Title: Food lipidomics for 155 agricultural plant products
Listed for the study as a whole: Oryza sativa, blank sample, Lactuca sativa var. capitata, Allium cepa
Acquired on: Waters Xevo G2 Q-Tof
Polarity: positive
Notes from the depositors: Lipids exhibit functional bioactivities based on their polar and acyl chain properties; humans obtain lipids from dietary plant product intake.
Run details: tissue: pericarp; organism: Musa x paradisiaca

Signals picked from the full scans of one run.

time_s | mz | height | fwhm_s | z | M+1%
640 | 219.1769 | 2.8e2 | 2 | - | -
640 | 151.1227 | 4.2e2 | 3 | - | -
640 | 976.9302 | 2.8e2 | 2 | - | -
640 | 190.9600 | 8.8e2 | 2 | - | -
640 | 142.1236 | 3.4e2 | 1 | - | -
640 | 1007.9148 | 6.5e2 | 4 | - | -
640 | 881.8660 | 6.4e2 | 3 | - | -
640 | 207.1564 | 4.6e2 | 3 | - | -
641 | 1215.9492 | 6.4e2 | 1 | - | -
641 | 392.2864 | 5.7e2 | 5 | - | -
641 | 1005.9460 | 4.2e2 | 5 | - | -
641 | 338.3409 | 3.3e2 | 3 | - | -
641 | 975.9046 | 7.0e2 | 3 | - | -
641 | 936.9064 | 5.4e2 | 3 | - | -
641 | 151.1197 | 4.7e2 | 2 | - | -
641 | 851.7740 | 4.7e2 | 2 | - | -
641 | 796.7442 | 4.3e2 | 2 | - | -
641 | 689.4961 | 2.8e2 | 3 | - | -
641 | 183.0999 | 3.1e2 | 2 | - | -
641 | 936.8648 | 3.0e2 | 2 | - | -
642 | 1217.9483 | 1.5e3 | 1 | - | -
642 | 690.4980 | 1.1e3 | 2 | - | -
642 | 974.8913 | 6.9e2 | 1 | - | -
642 | 882.8659 | 4.0e2 | 2 | - | -
642 | 241.1985 | 3.7e2 | 2 | - | -
642 | 1004.9435 | 5.5e2 | 2 | - | -
642 | 207.1564 | 5.0e2 | 1 | - | -
642 | 937.9001 | 4.0e2 | 2 | - | -
642 | 155.1214 | 3.4e2 | 4 | - | -
642 | 149.9315 | 1.4e3 | 3 | - | -
642 | 279.1563 | 5.4e2 | 2 | - | -
642 | 974.9336 | 4.6e2 | 2 | - | -
642 | 688.4897 | 3.4e2 | 1 | - | -
642 | 1458.3701 | 3.3e2 | 2 | - | -
643 | 1216.9192 | 1.3e3 | 1 | - | -
643 | 761.6220 | 4.9e2 | 2 | - | -
643 | 171.1366 | 3.6e2 | 1 | - | -
643 | 967.8814 | 5.3e2 | 1 | - | -
643 | 428.3702 | 3.6e2 | 1 | - | -
643 | 199.1697 | 3.2e2 | 2 | - | -
643 | 881.8782 | 2.9e2 | 2 | - | -
643 | 960.7786 | 3.0e2 | 3 | - | -
643 | 409.3724 | 3.0e2 | 2 | - | -
644 | 1169.0950 | 5.3e2 | 4 | - | -
644 | 139.1215 | 3.6e2 | 1 | - | -
644 | 962.7897 | 2.9e2 | 2 | - | -
644 | 1215.9314 | 1.4e3 | 5 | 1 | 116
644 | 171.1486 | 6.5e2 | 4 | - | -
644 | 1168.0614 | 4.5e2 | 2 | - | -
645 | 1218.9464 | 1.7e3 | 6 | 1 | 41
645 | 1170.1277 | 3.7e2 | 3 | - | -
645 | 167.0370 | 3.6e2 | 1 | - | -
645 | 1019.8889 | 2.8e2 | 2 | - | -
645 | 978.8683 | 8.5e2 | 5 | - | -
645 | 1130.0697 | 7.4e2 | 3 | - | -
645 | 156.1136 | 3.1e2 | 1 | - | -
645 | 129.0988 | 2.9e2 | 3 | - | -
645 | 423.4008 | 9.4e2 | 6 | - | -
645 | 139.1249 | 5.6e2 | 1 | - | -
645 | 691.4935 | 3.0e2 | 2 | - | -
646 | 1217.8944 | 1.4e3 | 2 | - | -
646 | 409.3925 | 3.7e2 | 3 | - | -
646 | 197.1610 | 2.9e2 | 2 | - | -
646 | 979.8720 | 7.6e2 | 5 | - | -
646 | 423.3929 | 8.5e2 | 4 | - | -
646 | 392.2837 | 8.2e2 | 5 | - | -
646 | 301.2138 | 3.8e2 | 4 | - | -
646 | 733.5896 | 4.3e2 | 2 | - | -
647 | 190.9574 | 1.0e3 | 6 | - | -
647 | 139.1213 | 8.2e2 | 2 | - | -
647 | 128.1080 | 4.9e2 | 4 | - | -
647 | 1130.0260 | 4.8e2 | 2 | - | -
647 | 279.1625 | 4.0e2 | 3 | - | -
647 | 338.3426 | 3.9e2 | 4 | - | -
647 | 111.0929 | 3.4e2 | 3 | - | -
647 | 838.7838 | 3.0e2 | 1 | - | -
647 | 188.9592 | 1.1e3 | 2 | - | -
647 | 979.8862 | 6.4e2 | 2 | - | -
647 | 761.6044 | 3.3e2 | 2 | - | -
647 | 219.1725 | 3.0e2 | 2 | - | -
647 | 1129.0513 | 1.2e3 | 2 | - | -
648 | 167.0312 | 7.5e2 | 2 | - | -
648 | 1001.9278 | 4.9e2 | 1 | - | -
648 | 1169.1025 | 3.3e2 | 1 | - | -
648 | 199.1718 | 5.9e2 | 5 | - | -
648 | 409.3771 | 5.5e2 | 9 | - | -
648 | 836.7765 | 2.9e2 | 2 | - | -
648 | 964.9235 | 2.8e2 | 2 | - | -
648 | 758.5488 | 4.7e2 | 2 | - | -
648 | 251.1894 | 3.4e2 | 3 | - | -
649 | 171.1493 | 5.6e2 | 6 | - | -
649 | 690.5184 | 4.8e2 | 5 | - | -
649 | 206.1509 | 3.7e2 | 1 | - | -
649 | 962.8926 | 8.2e2 | 1 | - | -
649 | 419.3127 | 3.3e2 | 3 | - | -
649 | 428.3682 | 3.1e2 | 2 | - | -
649 | 142.1217 | 4.6e2 | 1 | - | -
649 | 129.0671 | 3.6e2 | 1 | - | -
650 | 170.1302 | 1.2e3 | 8 | - | -
650 | 151.1228 | 4.8e2 | 3 | - | -
650 | 409.3852 | 4.7e2 | 3 | - | -
650 | 302.2172 | 4.2e2 | 3 | - | -
650 | 158.1570 | 3.4e2 | 2 | - | -
650 | 978.8873 | 2.8e2 | 2 | - | -
650 | 952.8832 | 3.3e2 | 2 | - | -
650 | 251.1810 | 2.8e2 | 3 | - | -
650 | 114.0903 | 5.1e2 | 1 | - | -
650 | 301.2131 | 4.1e2 | 3 | - | -
651 | 717.5290 | 2.9e2 | 2 | - | -
651 | 950.9061 | 2.9e2 | 2 | 1 | 53
651 | 147.9316 | 1.2e3 | 20 | - | -
651 | 1004.9732 | 3.5e2 | 2 | - | -
651 | 1217.9571 | 2.7e2 | 2 | - | -
651 | 714.5039 | 3.2e2 | 2 | - | -
651 | 128.1066 | 3.0e2 | 2 | - | -
651 | 427.3846 | 3.0e2 | 2 | - | -
652 | 279.1593 | 6.7e2 | 1 | - | -
652 | 688.4810 | 5.4e2 | 3 | - | -
652 | 139.1242 | 5.2e2 | 2 | - | -
652 | 219.1785 | 3.8e2 | 4 | - | -
652 | 167.0341 | 7.1e2 | 3 | - | -
652 | 155.1190 | 5.2e2 | 5 | - | -
652 | 129.1060 | 4.5e2 | 2 | - | -
652 | 151.1219 | 3.5e2 | 2 | - | -
652 | 714.5095 | 3.5e2 | 5 | - | -
652 | 955.9103 | 2.9e2 | 3 | - | -
652 | 188.9587 | 1.2e3 | 5 | - | -
652 | 199.1659 | 4.3e2 | 1 | - | -
652 | 156.1122 | 2.8e2 | 2 | - | -
653 | 690.4837 | 3.7e2 | 2 | - | -
653 | 114.0897 | 3.6e2 | 3 | - | -
653 | 1457.3753 | 3.0e2 | 2 | - | -
653 | 207.1600 | 6.8e2 | 4 | - | -
653 | 301.2146 | 4.8e2 | 1 | - | -
653 | 118.0867 | 2.8e2 | 2 | - | -
653 | 392.2788 | 4.2e2 | 1 | - | -
654 | 183.1498 | 7.6e2 | 2 | - | -
654 | 150.0215 | 6.8e2 | 2 | - | -
654 | 139.1199 | 4.3e2 | 3 | - | -
654 | 989.9116 | 8.8e2 | 2 | - | -
654 | 950.8949 | 6.3e2 | 2 | - | -
654 | 1458.3505 | 2.9e2 | 2 | - | -
654 | 989.9475 | 3.7e2 | 3 | - | -
654 | 410.3841 | 3.5e2 | 3 | - | -
654 | 450.3580 | 3.9e2 | 2 | - | -
655 | 169.1339 | 1.4e3 | 7 | - | -
655 | 248.1678 | 5.8e2 | 1 | - | -
655 | 199.1700 | 3.0e2 | 2 | - | -
655 | 419.3156 | 3.3e2 | 4 | - | -
655 | 142.1251 | 6.1e2 | 2 | - | -
655 | 392.2829 | 6.5e2 | 2 | - | -
655 | 988.9226 | 5.5e2 | 2 | 1 | 88
656 | 694.7558 | 9.7e2 | 1 | - | -
656 | 151.1229 | 6.1e2 | 3 | - | -
656 | 139.1227 | 5.7e2 | 2 | - | -
656 | 183.1427 | 3.9e2 | 2 | - | -
656 | 427.3785 | 8.4e2 | 3 | - | -
656 | 852.7959 | 3.3e2 | 2 | - | -
657 | 690.5042 | 4.2e2 | 2 | - | -
657 | 950.9210 | 3.7e2 | 4 | 1 | 54
657 | 155.1180 | 3.2e2 | 3 | - | -
657 | 128.1084 | 4.7e2 | 2 | - | -
657 | 338.3367 | 3.3e2 | 2 | - | -
657 | 149.9316 | 1.4e3 | 14 | - | -
657 | 338.3430 | 3.0e2 | 7 | - | -
658 | 301.2155 | 6.9e2 | 2 | - | -
658 | 206.1558 | 4.8e2 | 2 | - | -
658 | 1310.1006 | 4.6e2 | 3 | - | -
658 | 171.1314 | 3.0e2 | 4 | - | -
658 | 688.4895 | 5.5e2 | 3 | - | -
658 | 139.1232 | 4.5e2 | 3 | - | -
658 | 796.7289 | 3.1e2 | 2 | - | -
659 | 392.2829 | 5.9e2 | 3 | - | -
659 | 251.1868 | 5.1e2 | 2 | - | -
659 | 207.1559 | 4.3e2 | 5 | - | -
660 | 199.1706 | 6.0e2 | 2 | - | -
660 | 125.1080 | 5.8e2 | 4 | - | -
660 | 427.3709 | 7.0e2 | 3 | - | -
660 | 279.1633 | 4.0e2 | 1 | - | -
660 | 114.0900 | 3.5e2 | 3 | - | -
660 | 147.9314 | 1.7e3 | 4 | - | -
660 | 1006.9348 | 3.5e2 | 2 | - | -
661 | 111.0933 | 4.1e2 | 3 | - | -
661 | 691.5011 | 3.1e2 | 1 | - | -
661 | 149.0235 | 9.9e2 | 5 | - | -
662 | 427.3794 | 6.1e2 | 6 | - | -
662 | 338.3396 | 4.4e2 | 2 | - | -
662 | 392.2877 | 9.3e2 | 2 | - | -
662 | 758.5788 | 4.1e2 | 3 | - | -
662 | 994.9244 | 3.6e2 | 1 | - | -
663 | 128.1104 | 3.9e2 | 5 | - | -
663 | 338.3439 | 3.9e2 | 2 | - | -
663 | 301.2149 | 8.2e2 | 3 | - | -
663 | 409.3765 | 3.2e2 | 4 | - | -
664 | 170.1291 | 1.7e3 | 6 | - | -
664 | 151.1241 | 3.3e2 | 4 | - | -
664 | 239.1462 | 3.0e2 | 2 | - | -
664 | 183.1477 | 7.7e2 | 5 | - | -
664 | 171.1506 | 5.6e2 | 8 | - | -
664 | 118.0882 | 3.5e2 | 2 | - | -
664 | 111.0962 | 2.8e2 | 1 | - | -
665 | 219.1684 | 3.7e2 | 1 | - | -
665 | 976.8876 | 4.2e2 | 2 | - | -
665 | 338.3377 | 3.6e2 | 1 | - | -
665 | 450.3552 | 3.6e2 | 2 | - | -
665 | 190.9569 | 1.2e3 | 3 | - | -
665 | 129.1033 | 8.8e2 | 3 | - | -
665 | 111.0887 | 5.8e2 | 2 | - | -
666 | 688.4827 | 3.5e2 | 2 | - | -
666 | 170.1310 | 1.2e3 | 3 | - | -
666 | 690.5055 | 3.9e2 | 2 | - | -
666 | 114.0909 | 3.4e2 | 4 | - | -
666 | 155.1183 | 3.2e2 | 2 | - | -
666 | 251.1800 | 6.1e2 | 1 | - | -
666 | 190.9594 | 8.8e2 | 3 | - | -
666 | 111.0920 | 5.6e2 | 9 | - | -
667 | 167.0353 | 1.1e3 | 2 | - | -
667 | 338.3389 | 3.5e2 | 3 | - | -
668 | 170.1281 | 1.2e3 | 5 | - | -
668 | 207.1592 | 7.8e2 | 3 | - | -
668 | 995.9243 | 1.1e3 | 2 | - | -
668 | 169.1353 | 9.8e2 | 3 | - | -
668 | 909.8808 | 4.0e2 | 2 | - | -
668 | 149.9313 | 1.2e3 | 20 | - | -
668 | 183.1513 | 4.6e2 | 5 | - | -
668 | 125.1096 | 1.1e3 | 2 | - | -
668 | 139.1241 | 4.7e2 | 2 | - | -
668 | 988.8282 | 3.9e2 | 1 | - | -
669 | 427.3867 | 8.7e2 | 2 | - | -
669 | 909.9042 | 4.4e2 | 3 | - | -
669 | 241.1989 | 3.4e2 | 1 | - | -
669 | 198.1631 | 3.4e2 | 3 | - | -
669 | 910.8931 | 3.0e2 | 5 | - | -
669 | 392.2935 | 4.5e2 | 1 | - | -
669 | 338.3300 | 3.3e2 | 2 | - | -
669 | 909.8910 | 7.9e2 | 1 | - | -
669 | 151.1200 | 4.2e2 | 5 | - | -
669 | 338.3452 | 3.8e2 | 2 | - | -
669 | 142.1231 | 3.5e2 | 4 | - | -
670 | 423.4018 | 5.4e2 | 2 | - | -
670 | 968.9338 | 2.8e2 | 2 | - | -
670 | 128.1095 | 3.4e2 | 2 | - | -
670 | 690.4967 | 4.1e2 | 2 | - | -
670 | 125.1067 | 3.5e2 | 5 | - | -
670 | 964.9153 | 3.0e2 | 3 | - | -
671 | 691.5088 | 4.4e2 | 2 | - | -
671 | 167.0300 | 3.8e2 | 2 | - | -
671 | 994.9414 | 3.6e2 | 2 | - | -
671 | 392.2757 | 4.3e2 | 3 | - | -
671 | 789.6470 | 4.4e2 | 3 | - | -
671 | 688.4890 | 3.5e2 | 4 | - | -
672 | 427.3807 | 8.2e2 | 7 | 1 | 41
672 | 761.6101 | 5.1e2 | 4 | - | -
672 | 392.2876 | 5.4e2 | 1 | - | -
672 | 149.0239 | 1.4e3 | 8 | - | -
673 | 279.1587 | 5.3e2 | 3 | - | -
673 | 151.1242 | 6.7e2 | 2 | - | -
673 | 171.1497 | 4.6e2 | 3 | - | -
673 | 241.2035 | 3.0e2 | 2 | - | -
673 | 155.1120 | 4.2e2 | 2 | - | -
674 | 188.9576 | 1.2e3 | 15 | - | -
674 | 988.8185 | 6.6e2 | 2 | 1 | 54
674 | 733.5925 | 3.1e2 | 2 | - | -
674 | 139.1211 | 7.2e2 | 1 | - | -
674 | 695.4652 | 4.9e2 | 2 | - | -
674 | 403.2306 | 3.9e2 | 2 | - | -
674 | 199.1719 | 2.8e2 | 10 | - | -
674 | 1195.1297 | 1.1e3 | 2 | - | -
674 | 301.2177 | 4.5e2 | 8 | - | -
674 | 142.1215 | 2.9e2 | 2 | - | -
674 | 1234.1371 | 2.9e2 | 3 | - | -
675 | 183.1497 | 6.5e2 | 2 | - | -
675 | 989.8103 | 4.3e2 | 2 | - | -
675 | 1034.9653 | 3.4e2 | 2 | - | -
675 | 690.5010 | 4.5e2 | 3 | - | -
675 | 980.9305 | 4.3e2 | 2 | - | -
675 | 761.6076 | 3.7e2 | 2 | - | -
675 | 413.2694 | 4.2e2 | 1 | - | -
675 | 125.1049 | 3.7e2 | 1 | - | -
675 | 171.1477 | 6.3e2 | 1 | - | -
675 | 1283.9634 | 6.2e2 | 3 | 1 | 92
675 | 1281.9771 | 5.6e2 | 4 | - | -
675 | 1283.0014 | 4.5e2 | 3 | - | -
675 | 251.1845 | 4.5e2 | 3 | - | -
675 | 199.1688 | 4.0e2 | 4 | - | -
675 | 688.4977 | 3.5e2 | 3 | - | -
676 | 1284.0116 | 7.0e2 | 2 | - | -
676 | 1196.1255 | 4.4e2 | 6 | - | -
676 | 158.1552 | 3.6e2 | 1 | - | -
676 | 219.1728 | 2.8e2 | 4 | - | -
676 | 167.0343 | 6.1e2 | 5 | - | -
676 | 989.8492 | 4.5e2 | 2 | - | -
676 | 1234.1089 | 4.2e2 | 2 | - | -
676 | 371.3113 | 2.8e2 | 3 | - | -
676 | 1363.2759 | 4.8e2 | 2 | - | -
676 | 1236.1508 | 4.3e2 | 4 | - | -
677 | 219.1779 | 3.4e2 | 2 | - | -
677 | 714.4828 | 3.0e2 | 3 | - | -
677 | 149.0241 | 1.2e3 | 1 | - | -
677 | 761.6254 | 7.8e2 | 3 | - | -
677 | 1282.9860 | 5.8e2 | 3 | - | -
677 | 151.1222 | 4.5e2 | 12 | - | -
677 | 1035.9673 | 8.8e2 | 3 | - | -
677 | 155.1214 | 3.2e2 | 2 | - | -
677 | 301.2096 | 4.7e2 | 4 | - | -
677 | 235.1694 | 3.8e2 | 4 | - | -
677 | 1076.9957 | 3.8e2 | 1 | - | -
677 | 111.0946 | 3.6e2 | 2 | - | -
678 | 1195.1114 | 1.6e3 | 4 | - | -
678 | 990.8251 | 4.4e2 | 1 | - | -
678 | 1007.8906 | 3.8e2 | 2 | - | -
678 | 450.3520 | 3.6e2 | 2 | - | -
678 | 988.8075 | 5.6e2 | 4 | - | -
678 | 183.1492 | 5.0e2 | 2 | - | -
679 | 690.5103 | 4.8e2 | 2 | - | -
679 | 1283.9445 | 4.0e2 | 3 | - | -
679 | 155.1175 | 3.4e2 | 3 | - | -
679 | 1077.0140 | 3.6e2 | 2 | - | -
679 | 170.1292 | 1.3e3 | 14 | - | -
679 | 1035.9815 | 9.6e2 | 2 | - | -
679 | 1283.9862 | 6.7e2 | 1 | - | -
680 | 142.1289 | 2.8e2 | 2 | - | -
680 | 1034.9539 | 1.4e3 | 7 | - | -
680 | 1034.9666 | 1.6e3 | 2 | - | -
680 | 190.9585 | 1.1e3 | 10 | - | -
680 | 392.2844 | 6.7e2 | 3 | - | -
680 | 989.8282 | 5.6e2 | 5 | - | -
681 | 338.3461 | 5.8e2 | 2 | - | -
681 | 761.6231 | 4.6e2 | 2 | - | -
681 | 1076.9937 | 4.2e2 | 4 | - | -
681 | 207.1580 | 4.1e2 | 2 | - | -
681 | 118.0860 | 3.1e2 | 1 | - | -
682 | 1194.0897 | 9.9e2 | 2 | - | -
682 | 171.1455 | 7.6e2 | 3 | - | -
682 | 789.6339 | 7.4e2 | 2 | - | -
682 | 1285.9817 | 6.6e2 | 2 | - | -
682 | 151.1259 | 4.0e2 | 3 | - | -
682 | 1035.9675 | 8.5e2 | 4 | - | -
682 | 690.4917 | 5.4e2 | 2 | - | -
682 | 171.1322 | 3.6e2 | 3 | - | -
682 | 169.1333 | 1.1e3 | 17 | - | -
682 | 1075.9912 | 5.6e2 | 2 | - | -
682 | 114.0911 | 5.3e2 | 2 | - | -
682 | 111.0927 | 4.8e2 | 3 | - | -
682 | 129.1033 | 4.7e2 | 9 | - | -
682 | 960.9561 | 3.1e2 | 1 | - | -
683 | 142.1225 | 2.8e2 | 2 | - | -
683 | 147.9319 | 1.3e3 | 3 | - | -
683 | 167.0335 | 6.5e2 | 5 | - | -
683 | 427.3767 | 5.8e2 | 7 | - | -
683 | 155.1157 | 4.5e2 | 2 | - | -
683 | 983.9474 | 3.2e2 | 2 | - | -
683 | 918.9170 | 3.0e2 | 2 | 1 | 55
684 | 183.1465 | 3.0e2 | 3 | - | -
684 | 139.1229 | 5.3e2 | 9 | - | -
684 | 199.1704 | 3.8e2 | 2 | - | -
684 | 129.1001 | 3.8e2 | 1 | - | -
684 | 158.1572 | 3.3e2 | 6 | - | -
684 | 171.1509 | 5.1e2 | 2 | - | -
684 | 1036.9722 | 4.8e2 | 2 | - | -
684 | 207.1573 | 4.4e2 | 3 | - | -
684 | 413.2740 | 3.3e2 | 2 | - | -
684 | 981.9539 | 2.8e2 | 2 | - | -
684 | 188.9597 | 9.2e2 | 9 | - | -
684 | 279.1597 | 4.4e2 | 7 | - | -
685 | 1284.0173 | 1.2e3 | 2 | - | -
685 | 690.5143 | 7.7e2 | 2 | - | -
685 | 199.1662 | 4.3e2 | 4 | - | -
685 | 128.1076 | 5.6e2 | 8 | - | -
685 | 982.9570 | 4.1e2 | 3 | - | -
685 | 575.5045 | 3.5e2 | 4 | - | -
685 | 1237.1833 | 3.3e2 | 2 | 1 | 84
685 | 1236.1464 | 3.1e2 | 5 | 1 | 118
685 | 761.6046 | 3.4e2 | 2 | - | -
686 | 188.9562 | 7.8e2 | 3 | - | -
686 | 691.5070 | 4.2e2 | 2 | - | -
686 | 1210.1310 | 4.2e2 | 1 | - | -
686 | 338.3373 | 4.0e2 | 3 | - | -
686 | 1223.1510 | 3.3e2 | 2 | - | -
686 | 129.0963 | 2.9e2 | 3 | - | -
686 | 1288.0015 | 6.6e2 | 7 | - | -
686 | 139.1261 | 3.9e2 | 2 | - | -
686 | 756.5482 | 3.6e2 | 2 | - | -
687 | 169.1356 | 6.6e2 | 2 | - | -
687 | 690.5051 | 4.2e2 | 3 | - | -
687 | 301.2091 | 6.1e2 | 4 | - | -
687 | 1287.0069 | 1.3e3 | 4 | - | -
687 | 427.3689 | 8.5e2 | 3 | - | -
687 | 1016.9469 | 3.8e2 | 1 | 1 | 63
687 | 183.1501 | 3.8e2 | 4 | - | -
687 | 169.1262 | 3.8e2 | 2 | - | -
687 | 1198.1604 | 7.9e2 | 2 | - | -
687 | 125.1095 | 6.0e2 | 2 | - | -
687 | 1035.9830 | 3.9e2 | 2 | - | -
688 | 1283.9971 | 1.2e3 | 7 | 1 | 118
688 | 188.9589 | 7.1e2 | 3 | - | -
688 | 155.1150 | 4.2e2 | 3 | - | -
688 | 137.1081 | 2.9e2 | 2 | - | -
688 | 155.1201 | 3.6e2 | 2 | - | -
688 | 1198.1279 | 8.5e2 | 6 | - | -
